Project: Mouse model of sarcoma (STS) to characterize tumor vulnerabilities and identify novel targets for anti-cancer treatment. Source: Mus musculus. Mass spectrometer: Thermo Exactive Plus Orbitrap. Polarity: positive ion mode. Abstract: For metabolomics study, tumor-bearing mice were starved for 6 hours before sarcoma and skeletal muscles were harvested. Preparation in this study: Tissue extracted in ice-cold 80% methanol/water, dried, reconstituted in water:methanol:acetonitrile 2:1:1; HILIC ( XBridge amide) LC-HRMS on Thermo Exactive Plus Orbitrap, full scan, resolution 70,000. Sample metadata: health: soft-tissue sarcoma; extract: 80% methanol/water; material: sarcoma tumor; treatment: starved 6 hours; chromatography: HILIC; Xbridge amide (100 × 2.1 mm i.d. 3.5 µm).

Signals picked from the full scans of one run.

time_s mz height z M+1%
140 209.105 9.6e4 - -
140 593.599 8.4e4 1 42
140 237.137 8.1e4 - -
140 451.390 7.7e4 1 25
140 369.300 6.8e4 - -
140 150.977 6.7e4 - -
140 351.233 6.5e4 2 57
140 399.359 5.8e4 - -
140 136.940 5.5e4 - -
140 345.204 4.9e4 - -
140 186.996 4.3e4 - -
140 318.222 4.0e4 - -
140 169.134 3.7e4 - -
140 693.489 3.7e4 - -
140 342.337 3.6e4 - -
140 150.027 3.4e4 - -
140 475.390 3.2e4 - -
140 101.107 3.0e4 - -
140 182.191 2.8e4 - -
140 360.347 2.7e4 - -
140 197.165 2.7e4 - -
140 156.081 2.2e4 - -
140 348.266 2.1e4 - -
140 223.064 2.0e4 - -
141 341.305 2.5e5 1 24
141 389.254 2.5e5 3 56
141 263.685 1.2e5 - -
141 135.003 1.1e5 - -
141 433.379 1.0e5 1 25
141 273.168 5.0e4 - -
141 381.298 4.8e4 - -
141 404.374 3.7e4 - -
141 484.378 3.3e4 - -
141 170.970 2.4e4 - -
142 292.193 2.9e5 2 27
142 376.342 2.7e5 1 23
142 362.306 2.6e5 1 25
142 292.443 1.9e5 - -
142 256.851 9.7e4 - -
142 272.688 7.4e4 - -
142 249.191 6.3e4 - -
142 263.935 5.6e4 - -
142 267.268 4.9e4 - -
142 383.399 3.5e4 - -
142 294.222 3.4e4 - -
142 168.033 3.4e4 - -
142 315.178 2.2e4 - -
142 165.091 2.2e4 - -
143 193.131 3.7e5 1 9
143 198.043 3.1e5 - -
143 80.948 1.8e5 - -
143 170.071 1.4e5 1 14
143 385.332 7.7e4 - -
143 221.020 4.4e4 - -
143 220.025 3.9e4 - -
143 397.272 3.3e4 - -
143 156.158 3.3e4 - -
143 448.401 3.1e4 - -
143 127.050 3.0e4 - -
143 874.785 2.3e4 - -
144 403.342 3.6e5 1 22
144 375.215 3.5e5 1 16
144 338.051 3.5e5 - -
144 359.241 3.4e5 1 19
144 583.378 2.7e5 2 72
144 340.048 2.6e5 - -
144 336.054 2.0e5 - -
144 221.163 1.9e5 - -
144 386.342 1.5e5 1 28
144 177.044 1.3e5 - -
144 342.045 1.3e5 - -
144 500.395 1.2e5 1 25
144 285.204 1.2e5 - -
144 413.266 1.1e5 - -
144 393.051 9.6e4 - -
144 215.126 8.5e4 - -
144 157.084 8.4e4 - -
144 82.945 7.5e4 - -
144 329.230 6.8e4 - -
144 287.045 6.7e4 - -
144 301.178 6.1e4 - -
144 257.136 6.0e4 - -
144 320.237 5.4e4 - -
144 283.050 5.4e4 - -
144 395.363 4.6e4 - -
144 395.048 4.4e4 - -
144 173.079 4.1e4 - -
144 714.065 4.0e4 - -
144 753.428 3.2e4 - -
144 250.215 3.0e4 - -
144 781.460 3.0e4 - -
144 344.042 3.0e4 - -
144 716.061 2.8e4 - -
144 243.121 2.8e4 - -
144 421.330 2.6e4 - -
144 343.210 2.6e4 - -
144 273.110 2.5e4 - -
144 721.056 2.5e4 - -
144 199.094 2.4e4 - -
144 213.147 2.2e4 - -
144 271.152 2.1e4 - -
144 318.241 2.0e4 - -
144 172.852 2.0e4 - -
146 697.366 5.7e4 1 37
146 712.069 5.1e4 - -
146 94.065 4.2e4 - -
146 725.397 3.9e4 1 46
146 271.188 2.9e4 - -
146 391.780 2.1e4 - -
146 135.102 2.0e4 - -
146 324.275 2.0e4 - -
147 356.353 3.3e5 1 22
147 103.087 4.9e4 - -
147 533.352 4.0e4 - -
147 767.563 3.8e4 - -
147 151.123 3.0e4 - -
147 601.366 2.5e4 2 98
147 192.139 2.1e4 - -
147 387.310 2.0e4 - -
147 255.157 1.9e4 - -
148 397.379 2.4e5 1 25
148 71.084 1.4e5 - -
148 473.251 7.5e4 - -
148 430.243 6.7e4 - -
148 708.650 3.9e4 1 62
148 129.049 3.5e4 - -
148 317.116 2.7e4 - -
148 213.110 2.5e4 - -
148 458.281 2.3e4 - -
148 441.370 2.2e4 - -
148 158.118 2.1e4 - -
148 70.065 2.1e4 - -
149 351.244 9.2e4 - -
149 401.342 9.2e4 1 36
149 450.048 4.7e4 - -
149 335.125 3.1e4 - -
149 115.070 3.0e4 - -
149 320.717 2.4e4 - -
150 526.362 4.7e5 2 66
150 144.982 3.7e5 - -
150 638.338 2.4e5 1 33
150 621.311 2.1e5 1 42
150 146.981 1.8e5 - -
150 444.057 1.7e5 - -
150 179.041 1.4e5 - -
150 448.051 1.2e5 - -
150 391.053 1.1e5 - -
150 285.047 9.7e4 - -
150 442.059 9.3e4 - -
150 447.348 8.4e4 - -
150 458.384 8.2e4 - -
150 666.369 6.8e4 - -
150 540.427 6.6e4 1 35
150 181.038 5.2e4 - -
150 389.057 4.9e4 - -
150 552.061 4.6e4 - -
150 473.318 4.4e4 - -
150 554.058 4.3e4 - -
150 301.142 3.9e4 - -
150 182.048 3.6e4 - -
150 543.383 3.5e4 - -
150 339.048 3.2e4 - -
150 92.954 2.9e4 - -
150 214.159 2.6e4 - -
150 246.784 2.2e4 - -
150 355.288 2.2e4 - -
150 298.275 2.1e4 - -
152 713.067 3.9e5 - -
152 71.085 2.7e5 - -
152 71.084 2.5e5 - -
152 717.062 1.8e5 - -
152 430.285 1.7e5 1 34
152 758.651 9.2e4 1 48
152 719.059 7.5e4 - -
152 444.405 6.1e4 - -
152 93.079 5.9e4 - -
152 392.288 5.6e4 - -
152 203.082 4.1e4 - -
152 707.076 4.1e4 - -
152 660.065 3.4e4 - -
152 97.084 3.3e4 - -
152 113.132 2.8e4 - -
152 551.063 2.6e4 - -
153 763.606 4.1e5 1 49
153 711.070 3.2e5 - -
153 715.064 2.9e5 - -
153 446.054 1.8e5 - -
153 92.828 1.7e5 - -
153 499.058 1.7e5 - -
153 709.073 1.6e5 - -
153 497.060 1.2e5 - -
153 501.055 1.1e5 - -
153 454.369 6.3e4 1 28
153 503.051 5.4e4 - -
153 129.049 4.4e4 - -
153 371.554 3.9e4 - -
153 553.059 3.9e4 - -
153 495.063 3.7e4 - -
153 223.170 2.5e4 - -
153 240.072 2.3e4 - -
153 658.065 2.3e4 - -
154 372.339 8.1e4 - -
154 148.069 7.5e4 - -
154 129.050 3.4e4 - -
154 334.254 3.3e4 - -
154 371.082 2.8e4 - -
154 470.317 2.8e4 - -
154 448.350 2.4e4 - -
155 414.215 2.2e5 1 29
155 398.242 2.1e5 1 23
155 429.241 1.9e5 - -
155 185.115 1.8e5 - -
155 449.266 1.0e5 1 35
155 457.278 9.1e4 - -
155 351.100 8.2e4 - -
155 451.256 5.6e4 - -
155 443.220 4.3e4 - -
155 105.954 4.1e4 - -
155 336.231 3.9e4 - -
155 304.228 3.8e4 - -
155 414.270 3.6e4 - -
155 640.895 2.8e4 - -
155 377.213 2.6e4 - -
155 244.787 2.5e4 - -
155 184.087 2.4e4 - -
156 320.296 4.4e4 - -
156 122.097 3.7e4 - -
156 102.128 3.4e4 - -
158 96.922 4.3e5 - -
158 144.982 3.5e5 - -
158 114.893 3.3e5 - -
158 130.065 1.8e5 - -
158 445.636 1.6e5 - -
158 98.919 1.3e5 - -
158 409.379 1.2e5 1 25
158 103.956 8.8e4 - -
158 437.302 6.2e4 - -
158 139.915 5.9e4 - -
158 446.305 5.8e4 - -
158 116.891 5.3e4 - -
158 568.458 5.3e4 - -
158 170.855 3.8e4 - -
158 469.228 3.1e4 - -
158 304.743 2.8e4 - -
158 201.135 2.7e4 - -
158 352.358 2.6e4 - -
158 125.107 2.2e4 - -
159 577.520 4.0e5 1 42
159 191.082 4.0e5 - -
159 766.560 2.8e5 1 37
159 174.079 1.2e5 - -
159 166.098 1.1e5 - -
159 354.286 9.8e4 - -
159 667.951 9.2e4 2 97
159 148.040 9.2e4 - -
159 749.533 7.0e4 - -
159 792.574 6.9e4 - -
159 128.071 3.7e4 - -
159 783.574 2.8e4 - -
159 383.399 2.4e4 - -
160 175.087 4.4e5 - -
160 103.087 2.7e5 - -
160 74.097 2.7e5 - -
160 165.114 2.6e5 - -
160 97.040 2.5e5 - -
160 215.139 2.4e5 - -
160 145.097 2.3e5 - -
160 253.165 2.2e5 - -
160 208.170 1.8e5 - -
160 221.092 1.6e5 - -
160 603.535 1.3e5 - -
160 134.064 1.3e5 - -
160 102.055 1.3e5 - -
160 83.060 1.2e5 - -
160 142.087 9.3e4 - -
160 760.585 9.2e4 1 56
160 676.420 9.1e4 - -
160 86.060 9.0e4 - -
160 81.045 8.7e4 - -
160 758.568 8.4e4 - -
160 224.077 8.2e4 - -
160 572.335 7.5e4 - -
160 764.639 7.4e4 - -
160 328.233 7.2e4 - -
160 876.558 6.0e4 - -
160 107.049 5.7e4 - -
160 189.058 5.7e4 - -
160 372.260 5.1e4 - -
160 476.374 5.0e4 - -
160 828.539 4.7e4 - -
160 145.076 4.2e4 - -
161 414.358 4.6e5 1 25
161 412.342 4.2e5 1 36
161 72.045 4.0e5 - -
161 650.439 3.8e5 1 41
161 351.244 3.0e5 3 79
161 887.565 3.0e5 1 47
161 85.027 2.9e5 - -
161 554.288 2.7e5 - -
161 205.170 2.6e5 - -
161 625.519 2.2e5 1 51
161 480.406 1.6e5 - -
161 678.470 1.6e5 - -
161 85.026 1.5e5 - -
161 596.335 1.5e5 - -
161 106.588 1.5e5 - -
161 526.864 1.4e5 - -
161 788.543 1.3e5 1 15
161 85.028 1.3e5 - -
161 445.971 1.3e5 - -
161 203.122 1.3e5 - -
161 230.140 1.3e5 - -
161 440.373 1.2e5 - -
161 622.407 1.1e5 - -
161 885.549 1.1e5 1 58
161 790.559 1.1e5 1 67
161 651.534 9.6e4 - -
161 524.335 9.4e4 - -
161 597.336 9.3e4 - -
161 676.453 9.0e4 - -
161 606.377 8.7e4 - -
161 284.207 7.7e4 - -
161 854.554 3.3e4 - -
162 256.176 4.0e5 - -
162 79.041 3.6e5 - -
162 96.044 2.9e5 - -
162 623.349 2.8e5 1 40
162 386.327 2.8e5 - -
162 334.479 2.2e5 2 37
162 594.377 2.1e5 - -
162 608.392 1.3e5 - -
162 440.337 1.3e5 - -
162 569.394 1.2e5 - -
162 834.528 1.1e5 - -
162 812.543 1.1e5 - -
162 78.034 1.1e5 - -
162 808.513 1.1e5 - -
162 620.392 1.1e5 - -
162 132.077 1.0e5 - -
162 636.387 8.8e4 - -
162 574.616 8.4e4 - -
162 814.558 8.1e4 - -
162 621.333 8.1e4 - -
162 177.112 6.7e4 - -
162 114.055 5.3e4 - -
163 123.070 4.3e5 - -
163 394.295 3.4e5 1 28
163 133.086 1.2e5 - -
163 384.311 1.0e5 - -
163 261.131 9.8e4 - -
163 89.060 7.8e4 - -
163 217.105 5.8e4 - -
165 570.357 4.6e5 1 36
165 580.362 2.2e5 1 31
165 717.062 1.1e5 - -
165 709.073 8.7e4 - -
165 115.958 5.6e4 - -
165 572.371 5.4e4 - -
165 123.066 5.3e4 - -
165 242.087 5.2e4 - -
165 438.321 3.7e4 - -
165 95.086 3.3e4 - -
166 388.255 2.2e5 - -
166 506.361 1.4e5 1 26
166 286.181 1.1e5 - -
166 327.202 1.0e5 - -
166 548.373 8.4e4 - -
166 98.975 8.3e4 - -
166 526.314 6.7e4 - -
166 177.044 6.0e4 - -
166 497.061 5.8e4 - -
166 314.333 5.7e4 - -
166 697.365 5.6e4 1 53
166 133.097 5.5e4 - -
166 234.134 5.3e4 - -
166 361.274 4.8e4 - -
166 240.072 4.6e4 - -
166 391.054 4.5e4 - -
166 393.051 4.2e4 - -
166 719.058 4.0e4 - -
166 450.048 3.4e4 - -
166 85.028 3.0e4 - -
166 279.171 2.9e4 - -
166 208.064 2.7e4 - -
166 595.318 2.6e4 - -
166 194.081 2.2e4 - -
167 176.038 4.3e5 - -
167 151.097 2.3e5 - -
167 79.021 1.7e5 - -
167 508.377 1.6e5 - -
167 190.053 1.4e5 - -
167 338.050 1.3e5 - -
167 432.281 1.3e5 1 17
167 358.296 1.2e5 - -
167 456.406 9.6e4 1 34
167 461.411 6.2e4 1 40
167 530.325 5.2e4 - -
167 189.124 4.8e4 - -
167 482.421 4.8e4 - -
167 566.346 3.5e4 - -
